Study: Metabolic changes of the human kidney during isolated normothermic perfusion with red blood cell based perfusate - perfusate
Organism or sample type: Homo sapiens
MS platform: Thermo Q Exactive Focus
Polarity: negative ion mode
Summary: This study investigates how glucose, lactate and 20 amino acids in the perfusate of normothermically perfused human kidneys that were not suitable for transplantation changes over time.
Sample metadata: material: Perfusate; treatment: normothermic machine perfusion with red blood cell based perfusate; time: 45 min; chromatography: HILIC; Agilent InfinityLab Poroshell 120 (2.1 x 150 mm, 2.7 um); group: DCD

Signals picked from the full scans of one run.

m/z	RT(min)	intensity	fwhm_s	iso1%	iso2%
125.900	8.13	4.5e4	3	-	-
119.070	8.13	3.4e4	10	-	-
335.074	8.13	4.7e4	12	-	-
257.087	8.13	3.5e4	17	-	-
362.138	8.13	3.4e4	22	-	-
323.095	8.14	9.5e4	29	-	-
147.946	8.15	3.9e4	19	-	-
125.900	8.15	4.5e4	2	-	-
75.009	8.16	1.7e5	26	-	-
152.996	8.16	1.8e5	12	-	-
272.106	8.17	4.1e4	21	-	-
220.048	8.19	2.4e5	35	-	-
263.074	8.19	1.5e5	32	-	-
207.068	8.19	8.1e4	38	-	-
125.900	8.19	5.3e4	3	-	-
119.001	8.20	3.8e4	10	-	-
71.014	8.21	2.3e5	2	-	-
181.007	8.21	7.2e4	4	-	-
361.134	8.21	2.2e5	33	-	-
363.150	8.21	1.8e5	23	-	-
221.049	8.22	4.1e4	28	-	-
383.116	8.22	2.9e4	25	-	-
242.096	8.23	2.7e5	32	-	-
160.061	8.23	9.1e4	14	-	-
239.030	8.23	3.9e4	46	-	-
203.053	8.24	1.9e5	36	12	-
171.041	8.24	9.8e4	8	-	-
125.900	8.24	5.1e4	7	-	-
292.115	8.24	3.3e4	14	-	-
153.992	8.24	4.8e4	305	-	-
118.999	8.24	3.9e4	11	-	-
116.035	8.25	9.1e4	11	-	-
71.014	8.26	1.8e5	1	-	-
328.124	8.27	2.4e5	8	14	-
229.119	8.27	1.7e5	11	12	-
243.097	8.27	5.6e4	25	-	-
281.997	8.27	3.5e4	20	-	-
117.049	8.27	3.1e4	45	-	-
326.109	8.27	5.9e4	13	-	-
399.127	8.27	4.2e4	20	-	-
249.061	8.27	3.4e4	8	-	-
299.007	8.28	9.1e4	35	-	-
259.118	8.28	4.3e4	7	-	-
71.014	8.28	1.8e5	2	-	-
376.164	8.28	1.2e5	41	-	-
181.136	8.28	7.4e4	18	-	-
309.101	8.30	1.0e5	7	-	-
312.118	8.30	5.9e4	7	-	-
210.038	8.31	1.4e5	7	-	-
185.993	8.31	4.5e4	7	-	-
209.064	8.31	2.9e4	23	-	-
213.012	8.31	8.4e4	7	-	-
279.059	8.31	5.2e4	5	-	-
150.017	8.31	4.0e4	7	-	-
227.960	8.32	2.6e5	6	-	-
90.028	8.32	2.0e5	32	-	-
71.014	8.32	1.7e5	9	-	-
105.019	8.32	8.2e4	9	-	-
130.039	8.32	5.3e4	7	-	-
315.142	8.32	5.2e4	7	-	-
415.121	8.32	9.7e4	9	-	-
227.129	8.32	8.1e4	9	-	-
375.058	8.33	5.9e4	27	24	-
468.157	8.33	4.9e4	31	-	-
332.095	8.33	4.4e4	8	-	-
266.049	8.33	3.0e4	43	-	-
187.042	8.34	1.8e5	1	-	-
278.092	8.34	8.5e4	22	-	-
138.860	8.34	4.7e4	79	-	-
306.993	8.35	6.4e4	33	-	-
432.136	8.35	4.2e4	30	-	-
385.132	8.35	3.2e4	4	-	-
314.037	8.35	2.9e4	5	-	-
373.141	8.35	1.4e5	19	-	-
181.138	8.37	5.0e4	4	-	-
119.001	8.38	3.3e4	7	-	-
215.129	8.38	7.6e4	9	-	-
127.076	8.39	1.5e5	8	-	-
346.150	8.40	9.7e4	30	23	-
142.051	8.40	5.7e4	14	-	-
368.138	8.40	5.7e4	8	-	-
147.045	8.40	3.7e4	18	-	-
353.144	8.40	4.4e4	8	-	-
365.120	8.41	1.5e5	8	-	-
162.893	8.41	3.1e4	51	-	-
105.019	8.42	8.2e4	13	-	-
125.900	8.42	3.7e4	2	-	-
141.067	8.43	1.7e5	10	-	-
287.082	8.43	5.6e4	22	-	-
267.059	8.43	4.9e4	7	-	-
250.144	8.44	5.6e4	437	-	-
125.900	8.44	5.0e4	4	-	-
286.048	8.44	3.1e4	17	-	-
838.837	8.44	1.2e5	22	-	-
472.142	8.44	4.0e4	10	-	-
312.166	8.45	8.9e4	32	-	-
284.049	8.48	1.0e5	50	-	-
181.008	8.48	3.7e4	3	-	-
119.001	8.48	3.3e4	2	-	-
181.138	8.48	3.3e4	13	-	-
187.060	8.48	3.0e4	25	-	-
285.082	8.49	6.0e4	11	-	-
104.007	8.49	3.6e4	16	-	-
348.040	8.49	3.2e4	21	-	-
125.900	8.52	3.8e4	5	-	-
173.045	8.55	5.1e4	16	-	-
144.066	8.56	4.0e4	19	-	-
125.900	8.56	3.9e4	7	-	-
191.031	8.56	3.7e4	9	-	-
152.996	8.56	3.5e4	13	-	-
105.019	8.57	7.2e4	6	-	-
132.900	8.58	4.8e4	17	-	-
490.176	8.59	2.4e5	9	21	-
125.900	8.59	3.7e4	6	-	-
119.071	8.59	2.9e4	11	-	-
115.921	8.60	4.2e4	86	-	-
212.090	8.61	8.0e4	25	-	-
417.173	8.64	4.0e4	17	-	-
187.072	8.65	1.6e5	21	11	-
305.100	8.66	4.6e4	15	-	-
226.075	8.67	5.7e4	18	-	-
171.077	8.67	5.4e4	30	-	-
105.019	8.70	7.3e4	5	-	-
270.034	8.72	6.4e4	8	-	-
284.982	8.72	4.9e4	12	-	-
183.088	8.72	4.6e4	13	-	-
125.900	8.72	3.1e4	3	-	-
114.056	8.73	3.9e4	28	-	-
180.956	8.73	3.9e4	96	-	-
140.986	8.73	9.0e4	37	-	-
125.900	8.75	3.2e4	4	-	-
96.986	8.78	6.3e4	6	-	-
125.900	8.81	3.5e4	4	-	-
287.081	8.82	9.6e4	24	-	-
155.874	8.82	5.0e4	97	-	-
105.019	8.85	7.9e4	7	-	-
245.139	8.85	5.8e4	23	-	-
201.113	8.86	1.4e5	24	12	-
306.130	8.86	3.7e4	40	-	-
196.058	8.87	2.9e4	15	-	-
137.035	8.88	8.4e4	129	-	-
140.986	8.89	7.6e4	2	-	-
176.983	8.89	7.2e4	97	-	-
266.579	8.89	6.1e4	15	-	-
123.027	8.89	3.4e4	63	-	-
125.900	8.90	3.4e4	6	-	-
204.086	8.91	1.5e5	13	-	-
144.045	8.91	2.9e4	26	-	-
129.038	8.94	1.2e5	12	14	-
158.061	8.96	3.3e4	15	-	-
310.114	8.96	1.6e5	11	-	-
308.098	8.97	1.2e5	11	13	-
227.960	8.97	6.2e4	13	-	-
191.031	8.97	3.1e4	11	-	-
534.166	8.98	5.1e4	45	-	-
213.012	8.98	4.1e4	13	-	-
125.900	8.98	3.2e4	7	-	-
119.070	9.00	3.7e4	11	-	-
287.081	9.01	9.3e4	22	-	-
140.986	9.02	8.4e4	8	-	-
149.047	9.02	3.3e4	9	-	-
243.135	9.04	5.7e4	48	-	-
214.021	9.04	4.9e4	56	-	-
105.019	9.05	9.5e4	7	-	-
149.047	9.05	3.9e4	5	-	-
140.986	9.06	8.7e4	4	-	-
150.039	9.07	3.9e4	19	-	-
119.069	9.07	3.5e4	7	-	-
330.122	9.09	4.2e4	21	-	-
154.965	9.09	1.3e5	15	-	-
431.140	9.11	5.5e4	22	-	-
119.000	9.11	4.1e4	7	-	-
434.115	9.12	5.9e4	18	-	-
407.096	9.12	3.1e4	12	-	-
339.093	9.13	1.5e5	23	17	-
98.967	9.13	7.4e4	126	-	-
149.047	9.15	2.9e4	5	-	-
119.000	9.22	3.9e4	7	-	-
399.114	9.22	8.4e4	26	-	-
105.019	9.26	1.3e5	12	-	-
287.081	9.26	7.6e4	6	-	-
375.069	9.26	6.4e4	19	-	-
402.088	9.27	1.8e5	19	15	-
306.086	9.28	6.4e4	24	-	-
292.115	9.29	6.7e4	30	-	-
119.069	9.30	3.7e4	2	-	-
141.066	9.34	4.1e4	17	-	-
105.019	9.35	1.4e5	5	-	-
328.124	9.35	3.6e4	41	-	-
490.176	9.35	1.2e5	12	26	-
270.034	9.36	4.9e4	17	-	-
236.052	9.37	4.6e4	23	-	-
119.001	9.37	3.5e4	5	-	-
140.986	9.37	1.0e5	26	-	-
287.081	9.38	7.0e4	3	-	-
218.103	9.39	3.7e4	54	-	-
248.053	9.41	4.3e4	16	-	-
119.069	9.41	4.1e4	14	-	-
209.041	9.42	3.0e4	39	-	-
287.081	9.42	6.9e4	5	-	-
